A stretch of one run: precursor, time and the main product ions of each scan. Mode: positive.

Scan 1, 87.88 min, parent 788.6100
183.992 (100), 185.018 (7), 185.999 (1), 350.264 (1), 524.391 (1), 532.520 (2), 603.550 (38), 607.543 (1), 647.751 (3), 648.684 (1), 727.743 (1), 729.524 (5), 730.793 (3), 745.656 (2), 770.882 (4), 771.817 (4)

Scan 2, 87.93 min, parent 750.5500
184.212 (5), 359.232 (8), 361.280 (21), 364.266 (100), 365.271 (9), 366.246 (3), 386.286 (3), 387.351 (45), 390.269 (49), 392.273 (18), 510.399 (4), 602.792 (2), 609.647 (11), 626.476 (5), 627.493 (2), 707.575 (7), 708.425 (2), 732.630 (28)

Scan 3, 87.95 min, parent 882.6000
283.049 (25), 286.972 (39), 579.812 (17), 580.539 (20), 581.700 (28), 599.548 (49), 600.684 (43), 601.637 (9), 621.625 (13), 622.572 (100), 623.567 (32), 625.606 (26), 795.501 (19), 797.592 (19), 823.775 (18), 847.770 (10), 864.410 (12), 865.808 (15)

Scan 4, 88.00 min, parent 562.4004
195.163 (10), 226.273 (11), 238.250 (10), 251.754 (22), 255.234 (13), 270.337 (12), 280.297 (26), 301.141 (9), 307.246 (15), 380.067 (10), 392.276 (9), 426.727 (16), 450.211 (12), 467.510 (9), 502.612 (17), 507.328 (9), 544.529 (100), 545.463 (77)

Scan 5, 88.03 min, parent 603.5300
135.101 (9), 149.150 (7), 163.147 (10), 247.265 (17), 263.260 (8), 265.217 (100), 266.251 (6), 267.336 (4), 313.358 (5), 319.251 (6), 321.342 (22), 323.243 (4), 339.278 (8), 341.339 (33), 347.364 (4), 529.511 (15), 547.772 (7), 603.527 (84)

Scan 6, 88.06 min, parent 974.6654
372.092 (11), 561.495 (19), 592.231 (21), 613.766 (10), 625.877 (13), 627.538 (20), 655.643 (100), 687.720 (27), 703.858 (10), 812.685 (26), 813.447 (9), 838.580 (15), 843.630 (8), 889.593 (40), 938.692 (7), 956.395 (43), 957.254 (16), 958.088 (14)

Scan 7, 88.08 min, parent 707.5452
184.052 (100), 185.070 (16), 186.091 (5), 267.157 (4), 331.398 (2), 427.452 (2), 436.429 (3), 441.399 (2), 459.444 (3), 507.589 (3), 511.389 (3), 572.902 (3), 581.470 (3), 583.633 (12), 589.522 (2), 592.408 (7), 593.402 (3), 690.687 (5)

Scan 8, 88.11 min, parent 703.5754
184.012 (100), 339.263 (3), 340.285 (5), 364.303 (12), 365.334 (12), 605.610 (2), 651.653 (1), 685.583 (18), 686.497 (1), 695.016 (2)

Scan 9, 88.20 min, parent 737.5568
184.124 (23), 185.073 (14), 263.277 (100), 319.262 (11), 455.246 (12), 473.274 (14), 475.357 (25), 520.401 (10), 593.526 (10), 597.685 (11), 611.460 (17), 613.719 (14), 663.581 (30), 667.668 (10), 677.536 (20), 702.570 (13), 719.628 (31), 720.506 (12)

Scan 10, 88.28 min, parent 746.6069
184.014 (100), 184.846 (2), 386.269 (1), 482.522 (1), 603.560 (1), 604.638 (2), 605.586 (71), 623.824 (1), 648.771 (1), 687.500 (1), 703.578 (11), 704.595 (3), 728.296 (2), 729.644 (2)

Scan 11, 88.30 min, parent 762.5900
166.041 (2), 184.000 (100), 184.998 (37), 186.032 (10), 378.434 (5), 393.242 (1), 476.279 (1), 478.772 (1), 508.499 (1), 577.609 (27), 605.843 (1), 621.539 (4), 675.625 (1), 685.371 (1), 719.583 (3), 720.825 (2), 744.372 (2), 745.602 (2)

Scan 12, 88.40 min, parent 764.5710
184.083 (22), 186.221 (5), 285.226 (5), 361.304 (4), 378.284 (17), 415.352 (6), 476.354 (5), 493.449 (12), 495.574 (4), 579.660 (9), 623.570 (100), 641.725 (5), 673.189 (6), 677.912 (5), 705.624 (19), 732.526 (4), 746.514 (15), 747.381 (14)

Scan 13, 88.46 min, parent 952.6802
281.271 (16), 289.217 (14), 371.226 (11), 477.275 (11), 605.733 (50), 607.496 (15), 623.927 (16), 651.695 (50), 653.615 (35), 677.772 (16), 696.652 (14), 811.878 (14), 821.696 (14), 838.271 (10), 867.544 (23), 892.733 (28), 917.941 (16), 935.747 (100)

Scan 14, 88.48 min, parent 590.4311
141.162 (2), 255.233 (3), 258.975 (2), 262.166 (3), 308.229 (3), 321.374 (2), 427.445 (3), 442.898 (3), 459.405 (2), 467.189 (3), 503.581 (2), 505.422 (2), 530.160 (5), 548.005 (3), 550.213 (2), 568.055 (3), 573.411 (100), 582.288 (2)

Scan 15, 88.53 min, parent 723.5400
184.049 (5), 249.218 (11), 336.287 (3), 360.320 (4), 365.308 (14), 386.415 (4), 580.502 (3), 596.443 (8), 597.272 (9), 599.543 (100), 607.427 (3), 608.545 (4), 625.721 (18), 664.627 (14), 680.672 (3), 695.479 (4), 705.585 (10), 706.648 (15)

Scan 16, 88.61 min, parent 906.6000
184.137 (12), 287.086 (9), 419.196 (13), 578.062 (20), 579.508 (16), 604.531 (11), 605.627 (88), 606.544 (41), 607.674 (47), 633.546 (30), 646.562 (22), 770.634 (16), 782.652 (12), 789.473 (12), 821.637 (100), 822.458 (10), 847.350 (15), 889.850 (46)

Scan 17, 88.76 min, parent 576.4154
121.084 (17), 135.095 (21), 239.149 (29), 263.915 (20), 265.164 (85), 266.264 (53), 293.315 (19), 314.234 (20), 339.303 (21), 340.372 (31), 341.183 (23), 418.293 (23), 475.311 (57), 494.435 (18), 541.493 (21), 548.314 (17), 558.424 (100), 559.467 (79)

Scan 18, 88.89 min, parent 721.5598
184.011 (100), 185.005 (15), 336.209 (3), 386.218 (2), 451.300 (2), 453.264 (2), 580.544 (6), 586.294 (2), 592.596 (7), 594.424 (3), 595.426 (25), 596.531 (4), 597.594 (8), 606.489 (34), 661.434 (15), 688.463 (5), 703.278 (2), 704.573 (19)

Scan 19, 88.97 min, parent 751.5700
359.132 (14), 361.400 (13), 362.253 (24), 364.302 (100), 365.302 (85), 387.359 (49), 388.409 (49), 390.369 (89), 391.312 (53), 392.323 (34), 393.280 (42), 610.609 (36), 627.614 (58), 695.726 (12), 708.566 (19), 709.636 (13), 733.676 (56), 734.664 (13)

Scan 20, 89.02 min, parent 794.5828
184.046 (79), 264.281 (8), 457.303 (12), 459.329 (12), 464.360 (6), 495.542 (28), 521.569 (42), 523.593 (52), 535.585 (13), 537.553 (10), 549.586 (29), 551.637 (11), 614.820 (18), 653.576 (100), 654.698 (8), 735.570 (67), 736.777 (8), 777.580 (29)

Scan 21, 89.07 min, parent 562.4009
210.225 (12), 233.177 (9), 249.261 (16), 254.314 (9), 264.279 (8), 279.289 (20), 280.325 (22), 283.241 (11), 296.362 (10), 341.378 (12), 421.346 (10), 431.362 (9), 432.429 (9), 454.449 (11), 464.505 (22), 502.395 (21), 544.530 (100), 545.349 (58)

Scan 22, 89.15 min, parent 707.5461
184.057 (100), 185.070 (25), 186.016 (5), 225.091 (2), 309.280 (2), 377.255 (2), 395.324 (3), 530.516 (2), 566.641 (4), 581.321 (11), 583.685 (2), 592.365 (12), 606.602 (3), 635.570 (5), 672.111 (4), 677.545 (3), 689.608 (18), 690.494 (4)

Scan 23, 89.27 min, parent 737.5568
191.165 (7), 263.325 (100), 319.326 (8), 366.173 (6), 419.279 (7), 463.396 (10), 475.419 (10), 527.605 (6), 591.650 (17), 597.606 (9), 602.696 (6), 613.821 (16), 625.627 (15), 663.706 (22), 677.355 (9), 719.528 (8), 721.158 (14), 728.620 (10)

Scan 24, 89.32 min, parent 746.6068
184.020 (100), 463.313 (2), 478.475 (1), 482.449 (3), 605.563 (73), 622.550 (1), 623.740 (2), 649.625 (1), 703.529 (14), 704.505 (5), 729.474 (3)

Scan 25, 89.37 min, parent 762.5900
184.006 (100), 185.003 (22), 186.038 (11), 309.339 (1), 378.266 (3), 475.133 (1), 521.729 (1), 577.545 (33), 607.758 (1), 621.689 (3), 719.385 (1), 727.639 (1), 744.629 (3), 745.667 (3)

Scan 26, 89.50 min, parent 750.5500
184.017 (12), 359.315 (7), 361.369 (13), 364.276 (100), 365.366 (15), 366.332 (4), 385.304 (4), 386.386 (3), 387.278 (51), 390.318 (68), 392.321 (16), 609.595 (12), 626.750 (6), 663.621 (4), 707.622 (10), 732.562 (31), 733.336 (9), 750.555 (5)

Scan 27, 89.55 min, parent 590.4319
239.253 (4), 251.286 (6), 265.167 (3), 283.242 (4), 307.253 (4), 314.356 (3), 317.238 (3), 342.280 (4), 467.366 (3), 478.086 (6), 489.289 (4), 503.298 (4), 509.446 (3), 529.859 (9), 530.631 (4), 572.749 (28), 573.505 (100), 582.196 (9)

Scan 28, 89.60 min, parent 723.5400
184.110 (3), 364.336 (16), 365.303 (20), 384.379 (3), 439.311 (3), 577.623 (25), 596.517 (3), 597.492 (14), 599.553 (100), 600.310 (8), 625.677 (20), 632.776 (3), 641.699 (4), 656.925 (3), 663.781 (3), 664.581 (6), 705.801 (21), 706.639 (8)

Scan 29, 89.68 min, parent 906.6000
286.967 (21), 521.370 (9), 577.623 (11), 579.609 (16), 604.612 (9), 605.621 (100), 606.781 (24), 607.718 (37), 631.455 (10), 632.734 (13), 633.837 (24), 635.761 (15), 761.617 (11), 801.519 (11), 821.632 (22), 888.533 (9), 889.664 (42), 906.610 (38)

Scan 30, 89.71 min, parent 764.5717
184.152 (23), 185.080 (5), 387.397 (4), 401.316 (4), 426.909 (4), 493.496 (21), 495.546 (7), 519.437 (7), 554.617 (4), 579.575 (15), 605.611 (7), 623.532 (100), 627.811 (6), 675.807 (4), 705.588 (17), 721.477 (5), 729.325 (5), 746.567 (26)

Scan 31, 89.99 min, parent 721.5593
184.075 (100), 185.153 (6), 467.321 (3), 469.373 (6), 512.592 (3), 580.655 (6), 592.445 (10), 594.524 (5), 595.424 (27), 597.564 (11), 599.553 (3), 606.347 (38), 623.792 (4), 634.522 (3), 661.487 (23), 679.520 (6), 703.464 (5), 704.659 (26)

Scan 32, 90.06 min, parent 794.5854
184.021 (100), 457.301 (12), 459.382 (7), 495.529 (14), 521.510 (34), 523.544 (58), 535.646 (15), 537.521 (8), 549.625 (57), 551.573 (10), 577.571 (7), 609.690 (13), 652.682 (7), 653.667 (83), 735.551 (60), 736.633 (8), 751.684 (9), 776.711 (6)

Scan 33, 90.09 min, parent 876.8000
549.494 (2), 575.523 (8), 576.609 (1), 577.538 (100), 578.446 (1), 579.611 (3), 602.651 (3), 603.559 (47), 604.456 (1), 605.552 (7), 621.764 (1), 735.768 (2), 745.651 (1), 791.556 (2), 817.737 (1), 841.767 (1), 859.805 (15)

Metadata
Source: Homo sapiens
MS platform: LTQ Orbitrap Velos
Preparation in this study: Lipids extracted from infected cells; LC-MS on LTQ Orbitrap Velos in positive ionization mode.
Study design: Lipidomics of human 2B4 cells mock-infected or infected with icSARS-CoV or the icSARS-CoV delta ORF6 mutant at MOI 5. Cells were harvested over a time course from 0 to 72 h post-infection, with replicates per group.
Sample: dose: MOI 5; treatment: icSARS-CoV infection; time: 60 h post-infection; strain: 2B4; method: lipidomics, positive ionization, LTQ Orbitrap Velos; material: cells
Project: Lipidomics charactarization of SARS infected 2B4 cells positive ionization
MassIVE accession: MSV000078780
